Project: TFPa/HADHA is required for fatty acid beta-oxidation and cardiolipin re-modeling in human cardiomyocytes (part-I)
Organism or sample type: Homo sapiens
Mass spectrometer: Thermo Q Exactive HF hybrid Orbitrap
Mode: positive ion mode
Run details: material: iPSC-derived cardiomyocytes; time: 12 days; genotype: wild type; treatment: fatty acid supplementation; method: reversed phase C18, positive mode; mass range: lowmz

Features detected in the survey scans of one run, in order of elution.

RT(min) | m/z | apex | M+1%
1.69 | 127.5893 | 4.0e5 | -
1.69 | 600.3243 | 2.4e5 | 44
1.69 | 594.3068 | 1.7e5 | 46
1.69 | 506.3603 | 2.2e5 | 34
1.70 | 138.0913 | 2.2e5 | -
1.71 | 331.2168 | 2.3e5 | 16
1.71 | 347.2481 | 1.6e5 | -
1.72 | 346.2396 | 3.0e5 | -
1.72 | 135.0837 | 1.7e5 | 15
1.72 | 395.3995 | 1.6e6 | 26
1.73 | 156.1131 | 7.8e5 | -
1.74 | 278.8933 | 2.2e5 | -
1.75 | 508.3760 | 2.8e5 | 29
1.76 | 464.3136 | 5.1e5 | 25
1.76 | 323.3055 | 2.7e5 | -
1.77 | 330.3366 | 2.4e5 | 22
1.78 | 452.3732 | 2.1e6 | 28
1.79 | 414.3576 | 2.7e5 | 31
1.80 | 129.1022 | 4.9e5 | -
1.82 | 220.9343 | 2.3e5 | -
1.83 | 330.1978 | 1.8e5 | 26
1.84 | 214.1014 | 6.4e5 | -
1.84 | 360.3623 | 3.0e5 | 30
1.87 | 144.9821 | 2.6e5 | -
1.87 | 381.3839 | 2.2e5 | -
1.87 | 245.2263 | 1.3e6 | 22
1.87 | 297.2899 | 9.6e5 | 22
1.87 | 324.3008 | 6.2e5 | 23
1.87 | 318.2192 | 4.8e5 | -
1.87 | 224.2006 | 3.9e5 | -
1.87 | 364.2160 | 3.9e5 | -
1.87 | 184.1696 | 3.3e5 | -
1.87 | 156.1383 | 2.8e5 | -
1.87 | 367.3678 | 2.8e5 | 18
1.87 | 210.1851 | 2.6e5 | -
1.87 | 340.2955 | 2.6e5 | -
1.87 | 142.1226 | 2.3e5 | -
1.87 | 581.5013 | 2.1e5 | -
1.87 | 125.1073 | 1.9e5 | -
1.88 | 170.1539 | 2.7e5 | -
1.88 | 432.2028 | 1.9e5 | -
1.88 | 182.1540 | 1.9e5 | -
1.88 | 146.0634 | 1.7e5 | -
1.90 | 421.4150 | 2.1e5 | -
1.90 | 135.0837 | 2.1e5 | -
1.90 | 524.3710 | 4.9e5 | 26
1.91 | 214.0800 | 6.9e5 | -
1.92 | 214.0739 | 2.5e5 | -
1.93 | 401.2662 | 1.8e6 | 28
1.93 | 529.3573 | 2.9e5 | 44
1.94 | 426.3576 | 2.6e5 | 30
1.97 | 318.2193 | 2.1e5 | -
2.00 | 377.2662 | 4.0e5 | 22
2.00 | 288.9217 | 1.9e5 | -
2.02 | 135.0837 | 1.9e5 | -
2.03 | 401.2660 | 5.0e5 | 25
2.03 | 317.1147 | 2.0e5 | -
2.03 | 309.3264 | 1.7e5 | -
2.04 | 187.0575 | 3.2e5 | -
2.05 | 360.3623 | 7.7e5 | 28
2.06 | 300.2896 | 3.8e5 | 19
2.08 | 546.3529 | 7.6e5 | 31
2.09 | 282.2791 | 1.7e5 | -
2.11 | 358.3679 | 2.3e5 | 23
2.11 | 377.2660 | 2.2e5 | -
2.14 | 482.3241 | 8.4e5 | 29
2.14 | 156.1131 | 7.8e5 | -
2.14 | 504.3061 | 2.6e5 | 32
2.14 | 135.0838 | 2.1e5 | -
2.15 | 196.1612 | 1.8e5 | -
2.18 | 211.1935 | 2.0e5 | -
2.20 | 314.3415 | 3.0e5 | 24
2.21 | 198.1766 | 2.3e5 | -
2.22 | 526.4312 | 2.6e5 | -
2.23 | 482.4050 | 5.5e5 | 34
2.24 | 438.3788 | 9.1e5 | 28
2.24 | 166.0975 | 4.4e5 | -
2.24 | 278.2454 | 1.6e6 | 18
2.24 | 301.3211 | 3.5e5 | -
2.24 | 316.2958 | 2.5e5 | -
2.24 | 533.5017 | 2.4e5 | 32
2.25 | 394.3527 | 9.0e5 | 24
2.25 | 387.2793 | 8.5e5 | 32
2.26 | 410.2623 | 1.2e6 | 28
2.26 | 297.2899 | 6.5e5 | 19
2.26 | 435.3943 | 2.9e5 | 44
2.26 | 504.4041 | 1.9e5 | -
2.27 | 350.3264 | 6.3e5 | 22
2.27 | 403.2819 | 2.3e5 | -
2.27 | 333.2998 | 1.8e5 | -
2.27 | 289.2735 | 1.8e5 | -
2.27 | 139.1230 | 1.7e5 | -
2.28 | 156.1131 | 7.6e5 | -
2.28 | 164.9205 | 2.2e5 | -
2.30 | 214.1053 | 2.4e5 | -
2.31 | 156.1131 | 7.4e5 | -
2.32 | 367.2672 | 1.7e5 | -
2.32 | 424.2633 | 1.0e6 | 39
2.33 | 452.2946 | 3.7e5 | 39
2.35 | 508.3760 | 2.2e5 | 27
2.35 | 317.1147 | 1.9e5 | -
2.35 | 214.1084 | 1.9e5 | -
2.36 | 269.2263 | 7.0e5 | 21
2.36 | 124.0870 | 3.8e5 | -
2.37 | 286.2291 | 1.0e6 | 21
2.38 | 366.2637 | 6.3e5 | -
2.38 | 380.2792 | 2.9e5 | 29
2.38 | 430.3893 | 1.8e5 | -
2.40 | 353.2662 | 2.8e5 | 26
2.42 | 135.0838 | 2.5e5 | -
2.43 | 366.2316 | 4.5e5 | -
2.43 | 510.3913 | 2.5e5 | -
2.44 | 466.3290 | 1.6e6 | 29
2.44 | 488.3108 | 4.4e5 | -
2.44 | 502.2064 | 2.5e5 | -
2.44 | 510.2927 | 2.3e5 | -
2.44 | 382.2036 | 2.3e5 | -
2.44 | 432.2382 | 1.8e5 | -
2.45 | 299.3056 | 1.8e6 | 27
2.45 | 236.1677 | 9.4e5 | -
2.45 | 326.3165 | 7.3e5 | 14
2.45 | 226.2165 | 5.2e5 | -
2.45 | 288.2869 | 4.5e5 | -
2.45 | 647.5020 | 4.0e5 | -
2.45 | 320.2347 | 3.9e5 | -
2.45 | 184.1696 | 2.9e5 | -
2.45 | 728.6187 | 2.6e5 | -
2.45 | 139.1230 | 2.5e5 | -
2.45 | 585.5328 | 1.7e6 | 42
2.45 | 140.8849 | 1.4e6 | -
2.45 | 247.2420 | 1.2e6 | 16
2.45 | 140.8884 | 8.6e5 | -
2.45 | 328.3406 | 8.6e5 | -
2.45 | 283.2636 | 6.1e5 | -
2.45 | 141.1357 | 5.3e5 | -
2.45 | 212.2009 | 4.2e5 | -
2.45 | 141.1392 | 3.4e5 | -
2.45 | 170.1538 | 2.7e5 | -
2.46 | 214.1017 | 6.9e5 | -
2.46 | 495.3606 | 5.0e5 | 16
2.46 | 283.5831 | 3.0e5 | -
2.47 | 408.2930 | 8.4e5 | -
2.47 | 434.2190 | 3.0e5 | -
2.47 | 280.9819 | 2.7e5 | -
2.48 | 342.3114 | 2.6e5 | -
2.48 | 198.1766 | 2.4e5 | -
2.48 | 142.9481 | 2.0e5 | -
2.51 | 270.2792 | 1.8e5 | -
2.52 | 214.0800 | 8.0e5 | -
2.52 | 156.1131 | 8.1e5 | -
2.52 | 220.9343 | 2.0e5 | -
2.52 | 480.4044 | 1.8e5 | -
2.53 | 538.3868 | 1.7e5 | -
2.54 | 423.4307 | 7.9e5 | 35
2.54 | 353.2661 | 4.2e5 | 18
2.58 | 429.2973 | 4.1e5 | 30
2.59 | 379.2817 | 4.9e5 | -
2.60 | 434.1717 | 2.0e5 | -
2.65 | 135.0837 | 2.3e5 | -
2.65 | 198.1765 | 2.1e5 | -
2.65 | 414.3211 | 1.9e5 | 28
2.66 | 419.2765 | 4.4e5 | 27
2.66 | 278.8933 | 1.8e5 | -
2.67 | 196.1802 | 1.7e5 | -
2.69 | 214.1017 | 7.8e5 | 9
2.69 | 259.1472 | 2.9e5 | -
2.69 | 214.1087 | 1.8e5 | -
2.70 | 156.1131 | 8.1e5 | -
2.70 | 174.1276 | 2.6e5 | -
2.71 | 296.2947 | 5.2e5 | 20
2.71 | 347.2481 | 2.8e5 | 31
2.72 | 379.2818 | 1.1e6 | -
2.72 | 270.2792 | 4.1e5 | 16
2.72 | 308.2948 | 3.6e5 | 28
2.73 | 520.3685 | 4.8e5 | 33
2.77 | 135.0837 | 2.3e5 | -
2.79 | 226.1801 | 1.6e6 | 13
2.79 | 270.2426 | 1.2e6 | 14
2.79 | 473.4312 | 1.1e6 | 29
2.79 | 430.3638 | 9.4e5 | 28
2.79 | 156.1131 | 8.2e5 | -
2.79 | 250.1777 | 8.1e5 | 12
2.79 | 244.1908 | 5.3e5 | 13
2.79 | 227.2116 | 4.5e5 | -
2.79 | 487.4468 | 3.8e5 | 30
2.79 | 208.1697 | 3.1e5 | -
2.79 | 445.3744 | 2.6e5 | -
2.79 | 424.2822 | 2.5e5 | -
2.79 | 211.1695 | 2.2e5 | -
2.79 | 459.4157 | 1.8e5 | -
2.80 | 413.3233 | 4.4e5 | 20
2.80 | 193.1587 | 2.5e5 | 15
2.80 | 209.1537 | 2.0e5 | -
2.82 | 554.1757 | 1.0e6 | 51
2.82 | 371.1008 | 3.2e5 | 30
2.82 | 214.1052 | 3.2e5 | -
2.83 | 135.0837 | 2.8e5 | -
2.84 | 388.3936 | 1.8e5 | -
2.85 | 367.2816 | 1.9e6 | 23
2.86 | 214.0989 | 5.6e5 | -
